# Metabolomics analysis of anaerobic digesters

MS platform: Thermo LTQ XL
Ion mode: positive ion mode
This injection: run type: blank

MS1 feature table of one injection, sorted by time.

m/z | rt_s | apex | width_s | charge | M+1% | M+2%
75.100 | 1077 | 5.8e3 | 9 | - | - | -
307.488 | 1078 | 6.8e3 | 8 | - | - | -
256.938 | 1079 | 1.3e4 | 26 | - | - | -
158.986 | 1079 | 9.4e3 | 15 | - | - | -
112.896 | 1080 | 2.5e4 | 22 | - | - | -
325.072 | 1080 | 1.8e4 | 12 | - | - | -
256.951 | 1080 | 9.4e3 | 15 | - | - | -
165.050 | 1080 | 8.8e3 | 6 | - | - | -
158.984 | 1081 | 1.4e4 | 22 | - | - | -
256.946 | 1081 | 6.5e3 | 11 | - | - | -
212.086 | 1082 | 5.4e3 | 6 | - | - | -
181.028 | 1083 | 3.5e5 | 3 | - | - | -
268.102 | 1083 | 1.2e4 | 20 | - | - | -
255.989 | 1083 | 1.0e4 | 20 | - | - | -
81.044 | 1083 | 5.4e3 | 4 | - | - | -
286.106 | 1084 | 1.4e4 | 12 | - | - | -
222.004 | 1085 | 1.1e4 | 5 | - | - | -
232.929 | 1085 | 9.1e3 | 13 | - | - | -
60.057 | 1086 | 9.7e3 | 22 | - | - | -
474.973 | 1086 | 7.2e3 | 11 | - | - | -
165.109 | 1087 | 2.1e5 | 33 | 1 | 6 | -
200.019 | 1087 | 2.4e4 | 10 | - | - | -
326.067 | 1087 | 1.4e4 | 22 | - | - | -
202.019 | 1087 | 1.0e4 | 23 | - | - | -
321.131 | 1087 | 9.1e3 | 19 | - | - | -
59.062 | 1087 | 6.6e3 | 6 | - | - | -
372.346 | 1087 | 6.5e3 | 4 | - | - | -
158.996 | 1088 | 2.9e5 | 16 | - | - | -
98.975 | 1088 | 3.4e4 | 7 | - | - | -
507.328 | 1088 | 1.1e4 | 37 | - | - | -
139.991 | 1088 | 9.5e3 | 27 | - | - | -
146.099 | 1088 | 8.6e3 | 5 | - | - | -
168.122 | 1088 | 8.6e3 | 9 | - | - | -
139.992 | 1088 | 7.8e3 | 26 | - | - | -
328.320 | 1088 | 6.1e3 | 12 | - | - | -
306.264 | 1089 | 1.1e4 | 17 | - | - | -
81.519 | 1089 | 9.4e3 | 5 | - | - | -
415.324 | 1089 | 6.3e3 | 9 | - | - | -
59.061 | 1090 | 2.6e4 | 8 | - | - | -
118.086 | 1090 | 2.2e4 | 8 | - | - | -
200.028 | 1090 | 1.3e4 | 7 | - | - | -
59.061 | 1090 | 1.2e4 | 6 | - | - | -
167.964 | 1090 | 7.4e3 | 9 | - | - | -
200.027 | 1091 | 2.2e4 | 39 | - | - | -
286.107 | 1091 | 1.6e4 | 15 | - | - | -
207.158 | 1091 | 7.1e3 | 11 | - | - | -
196.952 | 1092 | 1.8e5 | 88 | - | - | -
199.039 | 1092 | 1.2e5 | 74 | - | - | -
194.726 | 1092 | 7.8e3 | 11 | - | - | -
287.116 | 1093 | 1.1e5 | 53 | - | - | -
268.097 | 1093 | 2.5e4 | 15 | - | - | -
206.992 | 1093 | 2.0e4 | 5 | - | - | -
163.132 | 1093 | 1.2e4 | 6 | - | - | -
356.472 | 1093 | 1.2e4 | 7 | - | - | -
153.090 | 1093 | 1.1e4 | 21 | - | - | -
100.112 | 1093 | 6.2e3 | 5 | - | - | -
330.336 | 1094 | 1.2e4 | 42 | - | - | -
286.120 | 1095 | 2.2e4 | 14 | - | - | -
184.045 | 1095 | 1.2e4 | 14 | - | - | -
277.477 | 1095 | 1.0e4 | 9 | - | - | -
398.002 | 1095 | 1.0e4 | 28 | - | - | -
547.401 | 1095 | 5.1e3 | 4 | - | - | -
164.106 | 1096 | 4.9e4 | 13 | - | - | -
165.115 | 1096 | 1.1e4 | 65 | - | - | -
193.143 | 1096 | 9.6e3 | 30 | - | - | -
358.012 | 1096 | 9.0e3 | 6 | - | - | -
377.007 | 1096 | 7.6e3 | 5 | - | - | -
98.975 | 1097 | 1.5e4 | 13 | - | - | -
124.086 | 1097 | 9.7e3 | 21 | - | - | -
232.929 | 1097 | 8.4e3 | 6 | - | - | -
77.071 | 1098 | 2.6e4 | 9 | - | - | -
114.091 | 1098 | 1.9e4 | 7 | - | - | -
158.154 | 1098 | 8.2e3 | 11 | - | - | -
278.955 | 1098 | 8.1e3 | 30 | - | - | -
568.331 | 1098 | 8.0e3 | 6 | - | - | -
114.893 | 1099 | 1.0e4 | 13 | - | - | -
200.018 | 1100 | 1.3e4 | 4 | - | - | -
168.122 | 1100 | 1.2e4 | 14 | - | - | -
338.967 | 1100 | 9.3e3 | 33 | - | - | -
164.094 | 1100 | 7.8e3 | 9 | - | - | -
64.015 | 1101 | 1.4e5 | 46 | - | - | -
378.321 | 1101 | 8.8e3 | 21 | - | - | -
256.949 | 1101 | 8.6e3 | 24 | - | - | -
178.125 | 1103 | 2.6e4 | 16 | - | - | -
112.896 | 1103 | 1.7e4 | 7 | - | - | -
219.036 | 1104 | 1.0e4 | 38 | - | - | -
164.079 | 1104 | 9.2e3 | 9 | - | - | -
165.109 | 1105 | 2.2e5 | 9 | - | - | -
200.018 | 1105 | 1.8e4 | 21 | - | - | -
406.202 | 1105 | 7.4e3 | 15 | - | - | -
131.162 | 1105 | 6.4e3 | 9 | - | - | -
198.950 | 1106 | 9.4e3 | 24 | - | - | -
191.022 | 1106 | 6.5e3 | 6 | - | - | -
325.072 | 1107 | 2.0e4 | 36 | - | - | -
268.103 | 1107 | 1.6e4 | 45 | - | - | -
459.352 | 1107 | 8.8e3 | 4 | - | - | -
324.060 | 1107 | 7.8e3 | 8 | - | - | -
167.110 | 1107 | 7.6e3 | 19 | - | - | -
256.938 | 1107 | 5.8e3 | 9 | - | - | -
200.019 | 1109 | 1.9e4 | 30 | - | - | -
109.076 | 1109 | 7.3e3 | 27 | - | - | -
356.472 | 1109 | 6.3e3 | 13 | - | - | -
157.998 | 1109 | 5.2e3 | 16 | - | - | -
185.021 | 1109 | 5.0e3 | 6 | - | - | -
146.093 | 1110 | 2.1e4 | 23 | - | - | -
98.975 | 1110 | 1.9e4 | 13 | - | - | -
325.069 | 1110 | 1.5e4 | 7 | - | - | -
286.107 | 1110 | 1.2e4 | 12 | - | - | -
82.970 | 1110 | 1.1e4 | 204 | - | - | -
207.159 | 1110 | 1.0e4 | 21 | - | - | -
328.320 | 1110 | 9.9e3 | 20 | - | - | -
499.373 | 1110 | 8.6e3 | 11 | - | - | -
165.050 | 1110 | 7.1e3 | 8 | - | - | -
155.154 | 1111 | 1.2e4 | 47 | - | - | -
326.068 | 1111 | 1.1e4 | 12 | - | - | -
153.090 | 1111 | 8.8e3 | 10 | - | - | -
255.989 | 1111 | 7.2e3 | 9 | - | - | -
165.109 | 1111 | 2.7e5 | 14 | - | - | -
101.071 | 1111 | 6.8e4 | 162 | - | - | -
146.094 | 1111 | 1.6e4 | 12 | - | - | -
164.080 | 1111 | 1.3e4 | 30 | - | - | -
164.122 | 1111 | 1.0e4 | 9 | - | - | -
81.044 | 1113 | 8.4e3 | 7 | - | - | -
146.980 | 1114 | 2.0e4 | 19 | - | - | -
463.302 | 1114 | 1.4e4 | 47 | - | - | -
268.097 | 1115 | 1.6e4 | 5 | - | - | -
391.284 | 1115 | 1.5e4 | 12 | - | - | -
158.996 | 1116 | 1.8e5 | 40 | - | - | -
243.287 | 1116 | 1.1e4 | 90 | - | - | -
590.425 | 1116 | 8.7e3 | 17 | - | - | -
81.520 | 1116 | 8.6e3 | 9 | - | - | -
139.987 | 1116 | 5.1e3 | 8 | - | - | -
105.042 | 1117 | 8.2e3 | 6 | - | - | -
158.984 | 1118 | 1.4e4 | 11 | - | - | -
330.336 | 1118 | 1.1e4 | 17 | - | - | -
436.253 | 1118 | 9.9e3 | 16 | - | - | -
306.264 | 1118 | 9.6e3 | 22 | - | - | -
411.321 | 1118 | 9.4e3 | 15 | - | - | -
213.934 | 1119 | 1.9e4 | 6 | - | - | -
164.140 | 1119 | 1.5e4 | 25 | - | - | -
398.002 | 1120 | 9.0e3 | 13 | - | - | -
356.471 | 1121 | 7.9e3 | 7 | - | - | -
377.006 | 1121 | 6.9e3 | 13 | - | - | -
151.096 | 1122 | 8.1e3 | 4 | - | - | -
256.950 | 1122 | 8.0e3 | 8 | - | - | -
499.374 | 1122 | 7.0e3 | 4 | - | - | -
164.107 | 1123 | 7.1e4 | 12 | - | - | -
419.276 | 1123 | 1.1e4 | 76 | - | - | -
267.171 | 1123 | 9.2e3 | 15 | - | - | -
168.123 | 1123 | 7.4e3 | 12 | - | - | -
95.060 | 1123 | 5.5e3 | 6 | - | - | -
81.988 | 1124 | 4.7e4 | 12 | - | - | -
120.966 | 1124 | 1.2e4 | 16 | - | - | -
474.973 | 1124 | 7.9e3 | 5 | - | - | -
60.057 | 1124 | 7.3e3 | 4 | - | - | -
217.049 | 1125 | 1.3e4 | 30 | - | - | -
158.986 | 1125 | 9.5e3 | 13 | - | - | -
195.122 | 1126 | 6.9e3 | 14 | - | - | -
240.999 | 1127 | 8.6e3 | 9 | - | - | -
107.055 | 1127 | 5.9e3 | 5 | - | - | -
326.066 | 1128 | 1.6e4 | 35 | - | - | -
151.096 | 1128 | 1.2e4 | 22 | - | - | -
288.117 | 1128 | 1.2e4 | 42 | - | - | -
139.991 | 1128 | 9.8e3 | 37 | - | - | -
338.967 | 1128 | 9.5e3 | 5 | - | - | -
202.019 | 1128 | 9.0e3 | 8 | - | - | -
378.322 | 1128 | 8.3e3 | 4 | - | - | -
194.729 | 1128 | 7.6e3 | 50 | - | - | -
256.939 | 1129 | 9.6e3 | 16 | - | - | -
321.130 | 1129 | 8.6e3 | 15 | - | - | -
286.106 | 1130 | 1.8e4 | 10 | - | - | -
328.321 | 1130 | 8.3e3 | 8 | - | - | -
165.109 | 1131 | 2.3e5 | 12 | 1 | 6 | -
256.952 | 1131 | 9.6e3 | 12 | - | - | -
365.156 | 1131 | 9.4e3 | 12 | - | - | -
241.528 | 1131 | 9.2e3 | 39 | - | - | -
287.116 | 1132 | 1.1e5 | 39 | - | - | -
60.045 | 1132 | 1.3e4 | 7 | - | - | -
202.027 | 1132 | 7.5e3 | 21 | - | - | -
164.092 | 1132 | 6.2e3 | 5 | - | - | -
212.087 | 1132 | 5.8e3 | 9 | - | - | -
590.425 | 1133 | 7.8e3 | 9 | - | - | -
167.964 | 1133 | 7.5e3 | 11 | - | - | -
164.140 | 1133 | 6.4e3 | 7 | - | - | -
325.072 | 1134 | 1.9e4 | 37 | - | - | -
406.203 | 1134 | 7.0e3 | 16 | - | - | -
163.968 | 1135 | 2.2e4 | 41 | - | - | -
158.984 | 1135 | 1.8e4 | 11 | - | - | -
524.305 | 1135 | 1.3e4 | 13 | - | - | -
330.336 | 1135 | 9.3e3 | 10 | - | - | -
302.305 | 1135 | 7.7e3 | 23 | - | - | -
199.001 | 1135 | 7.4e3 | 30 | - | - | -
219.036 | 1135 | 6.3e3 | 11 | - | - | -
74.096 | 1137 | 1.3e5 | 168 | - | - | -
207.159 | 1137 | 9.1e3 | 38 | - | - | -
202.018 | 1137 | 7.8e3 | 4 | - | - | -
56.049 | 1137 | 6.7e3 | 10 | - | - | -
77.004 | 1137 | 6.3e3 | 10 | - | - | -
164.105 | 1137 | 4.4e4 | 16 | - | - | -
286.103 | 1139 | 7.6e3 | 7 | - | - | -
